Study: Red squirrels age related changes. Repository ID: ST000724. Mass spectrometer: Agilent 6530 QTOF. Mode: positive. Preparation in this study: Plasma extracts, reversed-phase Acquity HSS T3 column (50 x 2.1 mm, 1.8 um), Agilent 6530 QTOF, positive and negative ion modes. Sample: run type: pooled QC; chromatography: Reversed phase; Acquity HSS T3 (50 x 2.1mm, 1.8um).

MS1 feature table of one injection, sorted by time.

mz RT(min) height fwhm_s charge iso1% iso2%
197.190 21.08 2.7e3 4 - - -
345.239 21.09 3.7e3 4 - - -
378.241 21.10 7.8e3 4 1 31 -
239.165 21.10 7.0e3 2 1 15 -
403.246 21.11 1.0e4 3 1 24 -
302.305 21.12 6.2e3 3 1 14 -
381.263 21.13 2.8e3 3 1 28 -
424.342 21.13 3.6e3 5 1 26 -
975.387 21.14 2.8e3 3 - - -
974.043 21.16 7.0e3 4 - - -
873.940 21.17 9.6e3 5 - - -
975.375 21.20 2.5e3 5 - - -
975.490 21.21 2.4e3 5 - - -
301.217 21.23 5.4e3 6 - - -
253.216 21.24 6.2e3 5 1 16 -
333.205 21.24 4.2e3 4 - - -
275.165 21.24 2.9e3 5 - - -
455.313 21.25 4.1e3 4 1 34 -
403.247 21.26 3.0e3 4 1 28 27
476.276 21.27 6.1e3 4 - - -
378.258 21.27 3.8e3 5 1 37 -
454.296 21.27 2.5e3 4 - - -
357.202 21.28 1.0e4 4 1 22 -
183.173 21.28 9.5e3 4 - - -
562.348 21.28 3.2e3 4 1 36 -
243.195 21.29 7.2e3 4 - - -
281.246 21.29 5.6e3 4 1 31 -
283.227 21.29 2.4e3 4 - - -
309.202 21.30 9.4e3 4 1 16 -
340.250 21.30 6.5e3 5 - - -
269.210 21.30 3.2e3 6 - - -
562.341 21.30 2.4e3 5 - - -
317.209 21.31 4.9e3 4 - - -
411.302 21.32 4.2e3 4 1 32 -
277.213 21.32 2.6e3 9 - - -
402.352 21.33 2.9e3 5 - - -
371.321 21.34 4.1e3 4 - - -
533.264 21.35 4.3e3 5 - - -
413.263 21.36 1.1e4 4 1 26 -
353.227 21.36 4.1e3 3 - - -
373.269 21.36 2.8e3 3 - - -
922.982 21.36 2.4e3 5 - - -
275.160 21.38 4.3e3 5 - - -
427.278 21.39 4.7e3 6 1 33 -
223.133 21.39 4.4e3 4 - - -
429.266 21.39 3.7e3 6 - - -
468.309 21.41 6.8e3 4 1 39 -
492.307 21.41 3.3e3 5 - - -
490.294 21.43 3.4e3 5 1 36 -
436.286 21.43 2.7e3 5 1 37 -
253.214 21.45 3.4e3 4 - - -
271.226 21.45 2.8e3 4 - - -
296.231 21.46 3.9e3 5 - - -
255.231 21.47 9.6e3 4 1 18 -
370.294 21.47 6.4e3 3 - - -
297.241 21.47 5.5e3 7 - - -
337.235 21.47 4.6e3 25 - - -
247.226 21.48 4.1e3 4 - - -
126.086 21.48 2.4e3 4 - - -
182.983 21.48 3.2e3 35 - - -
414.357 21.50 4.5e3 4 - - -
172.975 21.51 3.3e3 17 - - -
289.178 21.52 7.9e3 3 - - -
421.235 21.52 7.6e3 3 - - -
408.311 21.52 4.8e3 4 1 36 -
399.249 21.52 4.1e3 3 - - -
249.184 21.52 4.1e3 4 - - -
225.185 21.52 2.7e3 4 - - -
97.969 21.52 2.5e3 35 - - -
158.998 21.53 4.9e3 35 - - -
493.360 21.54 6.0e3 4 1 31 -
405.296 21.54 3.7e3 3 - - -
323.223 21.54 3.3e3 4 - - -
427.284 21.55 1.2e4 4 1 31 -
777.405 21.55 9.7e3 6 1 46 -
561.379 21.56 6.0e3 7 1 37 12
299.201 21.56 4.2e3 5 1 28 -
398.363 21.56 3.8e3 5 1 42 -
253.216 21.57 3.5e3 5 1 27 -
313.235 21.58 8.1e3 4 1 18 -
375.248 21.58 2.6e3 4 1 35 -
349.236 21.59 1.4e4 4 1 26 -
443.264 21.59 3.7e3 4 - - -
433.327 21.59 2.5e3 2 - - -
141.959 21.60 1.2e4 36 - - -
351.251 21.63 6.0e3 5 - - -
128.987 21.63 3.3e3 35 - - -
579.424 21.63 8.0e3 4 1 39 -
539.430 21.63 3.6e3 3 - - -
579.421 21.64 6.0e3 5 1 52 -
253.632 21.65 6.8e3 3 2 29 -
126.982 21.65 4.7e3 17 - - -
287.238 21.65 4.4e3 4 - - -
357.259 21.65 3.9e3 4 - - -
368.352 21.65 2.7e3 3 - - -
440.315 21.66 4.4e3 4 1 36 -
165.127 21.66 2.6e3 6 - - -
503.332 21.67 5.3e3 4 1 41 -
289.179 21.67 3.3e3 4 - - -
341.209 21.68 1.2e4 6 1 22 -
347.247 21.68 3.0e3 3 - - -
167.013 21.68 3.7e3 32 - - -
329.246 21.68 3.0e3 6 - - -
110.009 21.68 2.9e3 30 - - -
255.230 21.69 3.9e3 4 - - -
325.216 21.70 8.9e3 4 1 26 -
455.281 21.70 5.0e3 4 1 34 -
399.238 21.70 4.5e3 4 - - -
285.226 21.70 3.2e3 3 1 30 -
277.216 21.71 1.1e4 4 1 26 -
351.187 21.71 7.4e3 4 - - -
313.237 21.71 6.3e3 4 - - -
237.187 21.71 4.6e3 3 - - -
351.246 21.71 3.9e3 10 1 24 -
309.237 21.71 3.4e3 3 1 22 -
330.262 21.71 3.0e3 4 - - -
434.755 21.71 2.4e3 2 - - -
237.184 21.72 4.8e3 5 - - -
401.283 21.72 2.8e3 4 - - -
253.216 21.72 2.7e3 10 - - -
293.209 21.73 1.3e4 4 1 18 -
516.307 21.73 4.7e3 7 1 36 -
387.286 21.73 2.4e3 5 - - -
445.296 21.74 5.4e3 3 - - -
373.236 21.74 2.4e3 9 - - -
476.279 21.75 1.1e4 3 1 31 -
371.294 21.75 1.0e4 4 - - -
389.304 21.75 9.8e3 3 1 33 -
239.165 21.75 6.6e3 4 1 18 -
425.233 21.75 4.3e3 3 - - -
261.146 21.75 3.8e3 5 - - -
372.302 21.75 3.7e3 4 - - -
835.605 21.75 3.4e3 2 1 57 -
498.264 21.75 2.7e3 4 - - -
142.986 21.75 2.5e3 10 - - -
129.980 21.76 2.6e3 25 - - -
445.306 21.77 4.0e3 4 - - -
494.324 21.78 9.3e3 7 1 33 -
282.279 21.78 3.9e3 3 - - -
199.169 21.78 1.3e4 3 1 15 -
111.117 21.78 7.2e3 3 - - -
427.283 21.79 1.4e4 4 1 27 -
287.222 21.79 5.7e3 4 - - -
304.247 21.79 4.7e3 3 - - -
405.298 21.79 4.3e3 3 1 37 -
311.216 21.79 3.1e3 4 - - -
577.406 21.80 3.1e3 4 - - -
489.332 21.81 2.6e3 3 - - -
293.213 21.82 6.6e3 6 - - -
307.226 21.82 6.0e3 10 - - -
410.326 21.82 4.6e3 4 - - -
305.243 21.82 3.8e3 11 - - -
402.238 21.83 7.1e3 4 1 36 -
369.383 21.83 3.9e3 4 - - -
557.442 21.83 3.8e3 4 1 37 -
580.427 21.83 3.4e3 2 - - -
394.325 21.83 2.6e3 3 - - -
581.439 21.84 1.4e4 3 1 40 9
327.152 21.84 1.4e4 4 1 21 -
239.133 21.84 1.3e4 2 1 17 -
303.232 21.84 9.3e3 4 - - -
285.138 21.84 7.9e3 3 - - -
298.134 21.84 7.5e3 4 - - -
564.306 21.84 6.1e3 3 - - -
263.234 21.84 5.6e3 3 - - -
430.388 21.84 5.3e3 3 - - -
474.264 21.84 5.1e3 3 - - -
140.583 21.84 4.7e3 3 - - -
307.121 21.84 4.2e3 3 - - -
557.436 21.84 3.2e3 5 1 44 -
597.404 21.84 3.2e3 3 - - -
271.157 21.84 3.1e3 4 - - -
296.206 21.84 3.0e3 3 - - -
326.165 21.84 2.6e3 3 - - -
559.458 21.84 1.2e4 4 1 38 -
439.311 21.84 9.8e3 3 1 30 -
296.131 21.84 6.8e3 4 - - -
506.325 21.84 5.7e3 4 1 47 -
543.323 21.84 5.0e3 6 - - -
394.210 21.84 3.8e3 3 - - -
528.306 21.84 3.6e3 4 - - -
347.223 21.84 3.3e3 3 - - -
318.153 21.84 2.6e3 3 - - -
756.448 21.85 3.4e3 3 - - -
513.350 21.85 3.3e3 3 1 43 -
592.250 21.85 3.2e3 5 1 49 -
897.571 21.85 3.0e3 3 - - -
385.204 21.86 1.5e4 3 1 23 -
598.266 21.86 7.2e3 4 - - -
602.277 21.86 6.1e3 4 1 41 18
608.294 21.86 5.4e3 4 - - -
427.765 21.86 5.2e3 5 2 46 -
104.107 21.86 5.1e3 5 - - -
524.335 21.86 2.6e3 4 - - -
280.639 21.86 2.6e3 2 - - -
795.953 21.87 1.2e4 3 2 90 -
287.626 21.87 1.1e4 4 2 31 -
504.308 21.87 7.4e3 4 1 28 -
286.627 21.87 6.2e3 6 2 40 -
545.288 21.87 5.6e3 3 2 49 -
